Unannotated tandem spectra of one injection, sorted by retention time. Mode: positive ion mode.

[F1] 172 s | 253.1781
50.9703 [4] 58.0656 [9]
59.0735 [4] 63.9423 [5]
67.0547 [5] 85.0286 [5]
90.9768 [16] 97.0651 [6]
103.0420 [6] 107.0859 [9]
113.0602 [8] 123.0423 [6]
123.0810 [11] 126.1284 [7]
135.0811 [6] 137.0968 [8]
167.0806 [6] 177.1266 [4]
218.9245 [5] 219.1378 [8]
237.1129 [7] 237.1481 [6]
253.1781 [100]

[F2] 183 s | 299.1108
53.9585 [5] 58.0657 [9]
84.0812 [5] 86.0967 [12]
89.0600 [9] 93.0701 [5]
97.0652 [7] 103.0392 [16]
117.0697 [5] 119.0866 [5]
123.0809 [13] 126.1282 [10]
209.0928 [6] 211.0583 [6]
237.1487 [8] 287.9298 [6]
299.1108 [100]

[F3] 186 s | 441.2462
74.0556 [5] 78.9838 [5]
90.9768 [44] 111.9311 [5]
132.1511 [5] 158.9645 [15]
214.2584 [5] 232.9098 [6]
258.7804 [6] 441.2464 [100]

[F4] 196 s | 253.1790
57.0706 [11] 58.0658 [19]
67.0548 [11] 69.0453 [11]
69.0703 [9] 81.0703 [16]
85.0652 [12] 90.9770 [16]
95.0859 [23] 97.0652 [13]
105.0705 [11] 107.0860 [15]
109.1017 [15] 111.0809 [10]
113.0601 [15] 119.0861 [12]
121.1019 [16] 123.0422 [18]
123.0810 [22] 131.0864 [13]
133.1017 [11] 137.0970 [26]
139.0763 [13] 153.0918 [11]
159.1172 [18] 161.0969 [10]
161.1331 [10] 175.1122 [14]
175.1492 [13] 195.1018 [12]
199.7758 [9] 207.1389 [10]
227.1281 [20] 235.1693 [12]
237.1497 [9] 253.1781 [100]

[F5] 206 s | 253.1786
57.0341 [10] 58.0658 [12]
67.0547 [8] 69.0453 [14]
71.0496 [8] 81.0702 [9]
85.0651 [7] 90.9768 [11]
95.0858 [10] 97.0651 [15]
105.0703 [8] 107.0858 [12]
109.0651 [8] 109.1016 [9]
111.0445 [20] 111.0809 [10]
115.0760 [9] 119.0858 [7]
121.1017 [12] 123.0422 [13]
123.0809 [22] 133.1019 [8]
135.1173 [7] 137.0967 [15]
139.0395 [7] 159.1172 [13]
161.1331 [7] 169.0890 [7]
177.1278 [7] 179.1071 [9]
181.0841 [11] 219.1756 [7]
227.1280 [16] 235.1326 [15]
235.1702 [10] 253.1780 [100]

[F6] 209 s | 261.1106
55.0549 [6] 57.0340 [5]
58.0591 [4] 59.0607 [4]
65.9948 [4] 67.0547 [4]
69.0703 [5] 81.0702 [5]
90.9768 [10] 95.0857 [10]
97.0648 [5] 99.0808 [7]
109.0652 [5] 120.0815 [5]
123.0809 [5] 139.0396 [4]
148.1051 [4] 176.9200 [4]
190.2427 [5] 191.1083 [5]
198.1863 [6] 205.9038 [5]
211.0029 [5] 216.1964 [6]
261.1105 [100]

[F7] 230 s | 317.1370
50.9393 [5] 67.0549 [6]
72.0315 [6] 74.0969 [9]
81.0703 [10] 83.0494 [7]
83.0859 [7] 86.0969 [8]
90.9767 [8] 91.8872 [9]
95.0857 [19] 97.0652 [12]
99.0806 [10] 111.0806 [7]
112.0682 [7] 113.0601 [8]
113.0963 [7] 121.1021 [8]
123.0809 [15] 126.1282 [9]
131.8352 [7] 137.0971 [7]
141.0912 [8] 156.8001 [7]
193.1975 [7] 193.8667 [8]
200.2262 [7] 235.1700 [10]
245.0788 [9] 272.1461 [7]
317.1367 [100]

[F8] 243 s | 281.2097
57.0705 [6] 69.0451 [11]
69.0704 [4] 80.8917 [4]
81.0702 [12] 83.0857 [4]
85.0652 [6] 90.9769 [6]
95.0858 [9] 97.0651 [6]
107.0858 [11] 109.0650 [6]
109.1016 [10] 119.0861 [5]
121.1015 [6] 125.0968 [6]
129.0705 [7] 133.1018 [5]
134.8716 [4] 137.0967 [7]
139.1670 [4] 151.1120 [4]
153.0907 [4] 157.1229 [4]
161.1327 [5] 165.0903 [4]
168.9448 [4] 179.1058 [7]
263.1647 [9] 265.1799 [7]
268.7813 [5] 281.2095 [100]

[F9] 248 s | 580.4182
250.1783 [6] 353.2308 [100]
354.2339 [27] 376.2164 [10]
537.3062 [4]

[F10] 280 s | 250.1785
57.0705 [13] 59.0498 [11]
67.0547 [7] 71.0860 [7]
74.9948 [6] 81.0702 [14]
90.0875 [7] 90.9768 [15]
93.0702 [8] 95.0858 [20]
97.1015 [7] 97.9659 [6]
98.9845 [15] 107.0860 [13]
109.1016 [20] 111.0808 [8]
115.0758 [17] 119.0680 [7]
121.1018 [16] 137.0966 [11]
139.1122 [8] 159.1476 [7]
193.0845 [10] 233.1910 [9]
250.1782 [100]

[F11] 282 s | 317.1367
55.0548 [3] 57.0705 [4]
60.0449 [2] 69.0704 [4]
81.0702 [3] 82.0268 [2]
83.0858 [4] 83.9899 [2]
85.0651 [3] 87.0444 [2]
90.9768 [5] 95.0858 [5]
97.1012 [2] 97.8868 [2]
99.0443 [3] 99.0807 [3]
101.0601 [3] 109.1016 [5]
113.0602 [4] 127.1124 [2]
133.1015 [4] 137.0966 [3]
147.1168 [2] 155.1074 [4]
156.0746 [2] 179.1438 [3]
183.1749 [2] 263.2360 [3]
269.1405 [3] 317.1366 [100]

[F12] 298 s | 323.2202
57.0706 [18] 62.9822 [15]
74.0674 [13] 90.0960 [14]
95.0857 [28] 96.9403 [12]
103.0935 [14] 107.0859 [13]
121.1016 [19] 123.0420 [25]
135.1176 [16] 155.0842 [12]
207.1365 [21] 220.0470 [14]
232.8763 [14] 249.1835 [19]
264.7780 [15] 305.2108 [19]
307.1892 [26] 323.2205 [100]

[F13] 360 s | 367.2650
57.0705 [5] 57.9267 [4]
69.0451 [5] 81.0702 [6]
85.1015 [5] 96.9926 [9]
102.9457 [4] 107.0859 [5]
110.8877 [4] 152.0714 [5]
210.0890 [6] 308.0394 [5]
327.0784 [15] 367.2653 [100]

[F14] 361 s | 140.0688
55.9459 [3] 56.9428 [11]
69.0452 [2] 72.9376 [17]
74.0969 [59] 75.1002 [3]
90.9479 [6] 96.9721 [3]
98.0714 [2] 98.9616 [2]
99.9354 [2] 111.9688 [3]
112.9670 [8] 113.9641 [48]
114.0895 [2] 116.9722 [9]
117.9461 [5] 131.9748 [5]
140.0688 [100]

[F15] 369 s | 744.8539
64.9779 [62] 90.9770 [5]
91.8886 [4] 95.9039 [4]
136.9912 [4] 144.9195 [4]
149.9795 [4] 158.8184 [4]
196.0245 [4] 200.9531 [100]
220.0029 [5] 226.9525 [6]
247.2479 [4] 277.0976 [4]
293.7548 [4] 336.9294 [16]
404.9146 [6] 509.9854 [4]
513.7632 [6]

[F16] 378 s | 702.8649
90.9769 [54] 125.0828 [5]
139.9028 [5] 158.9644 [52]
159.8677 [5] 170.1794 [5]
226.9520 [100] 344.0738 [5]
362.9275 [12] 409.7974 [5]
449.0490 [5] 515.0193 [6]
526.2065 [8]

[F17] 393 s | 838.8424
50.0295 [4] 70.9680 [4]
74.8941 [4] 90.9769 [39]
91.8870 [7] 96.0681 [5]
102.8589 [5] 158.9644 [41]
168.8443 [6] 226.9520 [100]
243.7948 [5] 294.9411 [6]
305.9990 [5] 362.9275 [7]
376.3990 [5] 539.1655 [7]
734.3493 [6]

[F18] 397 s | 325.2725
52.0185 [4] 57.0704 [6]
57.0793 [4] 59.9985 [4]
63.0643 [5] 65.8866 [4]
78.8732 [5] 95.0163 [6]
95.0857 [6] 96.0322 [5]
108.0278 [6] 109.1014 [7]
123.0420 [9] 126.0091 [5]
158.1667 [5] 159.8258 [5]
183.0536 [5] 186.2223 [6]
198.0920 [5] 217.1412 [5]
252.7228 [5] 325.2721 [100]

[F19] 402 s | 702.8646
59.0497 [6] 61.9522 [3]
86.9392 [3] 89.0599 [4]
90.9768 [45] 158.9644 [54]
226.9521 [100] 281.7437 [4]
362.9272 [13] 366.3571 [4]

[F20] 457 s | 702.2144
73.0472 [100] 75.0263 [5]
90.9768 [26] 91.0575 [83]
92.0571 [6] 149.0453 [28]
158.9644 [29] 167.0558 [23]
223.0641 [54] 224.0651 [8]
225.0435 [31] 226.0437 [4]
226.9519 [40] 227.0229 [9]
268.9789 [9] 281.0514 [15]
282.0528 [4] 283.0307 [5]
285.0102 [72] 286.0104 [10]
287.0076 [4] 297.0832 [6]
299.0622 [56] 300.0619 [12]
301.0593 [4] 341.0179 [11]
355.0706 [86] 356.0704 [20]
357.0675 [5] 359.0291 [39]
360.0297 [15] 362.9277 [6]
371.1018 [19] 372.1027 [4]
429.0904 [16] 430.0909 [6]

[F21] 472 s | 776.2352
61.0109 [4] 73.0472 [100]
74.0467 [4] 75.0264 [4]
91.0576 [81] 149.0454 [34]
167.0560 [23] 223.0642 [40]
224.0646 [5] 225.0434 [27]
227.0226 [5] 239.0954 [4]
268.9796 [7] 281.0515 [25]
282.0527 [6] 283.0312 [4]
285.0103 [59] 286.0102 [17]
287.0075 [5] 297.0836 [9]
299.0626 [75] 300.0625 [12]
301.0601 [6] 341.0176 [9]
342.0204 [4] 355.0708 [85]
356.0718 [26] 357.0678 [8]
359.0294 [36] 360.0294 [13]
361.0281 [4] 371.1016 [19]
372.1034 [6] 373.1021 [4]
429.0893 [11] 430.0905 [5]

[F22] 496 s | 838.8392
90.9768 [42] 158.9644 [50]
226.9520 [100] 227.9556 [5]
294.9395 [3] 362.9273 [15]
430.9149 [8]

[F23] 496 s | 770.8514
90.9769 [58] 158.9645 [59]
226.9520 [100] 227.9556 [4]
362.9272 [12] 430.9151 [3]

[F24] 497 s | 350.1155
210.0094 [4] 227.0357 [7]
229.0150 [4] 268.0623 [100]
269.0661 [12] 270.0604 [33]
309.0890 [34] 310.0924 [6]
311.0870 [13]

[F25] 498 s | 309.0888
90.9769 [11] 204.0199 [4]
210.0093 [5] 227.0357 [15]
228.0198 [6] 229.0146 [8]
229.0340 [3] 251.0357 [4]
268.0624 [100] 269.0657 [13]
270.0605 [30] 309.0894 [12]

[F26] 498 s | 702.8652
90.9769 [53] 158.9645 [57]
226.9521 [100] 227.9555 [4]
294.9396 [3] 362.9272 [10]

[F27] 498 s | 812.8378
64.9780 [52] 90.9768 [18]
91.8876 [13] 158.9644 [12]
193.9075 [3] 200.9532 [100]
201.9572 [3] 226.9522 [18]
336.9278 [20] 404.9169 [5]

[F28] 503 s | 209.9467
64.0163 [100] 64.9779 [100]
84.9600 [3] 90.9769 [16]
117.9600 [6] 146.0305 [5]

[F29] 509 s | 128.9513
77.9991 [44] 86.0067 [7]
87.0043 [100] 96.0096 [3]
111.9688 [5] 113.9641 [75]

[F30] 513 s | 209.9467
58.0656 [4] 63.8921 [3]
64.0163 [100] 64.9779 [75]
70.0655 [3] 72.0813 [5]
72.9777 [5] 84.9600 [24]
90.9769 [14] 111.8896 [4]
128.0198 [6] 137.0721 [5]
144.9832 [6] 146.0304 [19]
147.0317 [5] 151.0389 [6]
153.8477 [4] 157.0712 [4]
167.9767 [5] 181.0974 [6]
181.1351 [5] 192.1026 [14]

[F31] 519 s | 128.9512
77.9991 [36] 84.0447 [12]
86.0067 [7] 87.0043 [100]
96.0096 [5] 111.9687 [5]
113.9641 [68]

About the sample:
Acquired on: Q Exactive
Study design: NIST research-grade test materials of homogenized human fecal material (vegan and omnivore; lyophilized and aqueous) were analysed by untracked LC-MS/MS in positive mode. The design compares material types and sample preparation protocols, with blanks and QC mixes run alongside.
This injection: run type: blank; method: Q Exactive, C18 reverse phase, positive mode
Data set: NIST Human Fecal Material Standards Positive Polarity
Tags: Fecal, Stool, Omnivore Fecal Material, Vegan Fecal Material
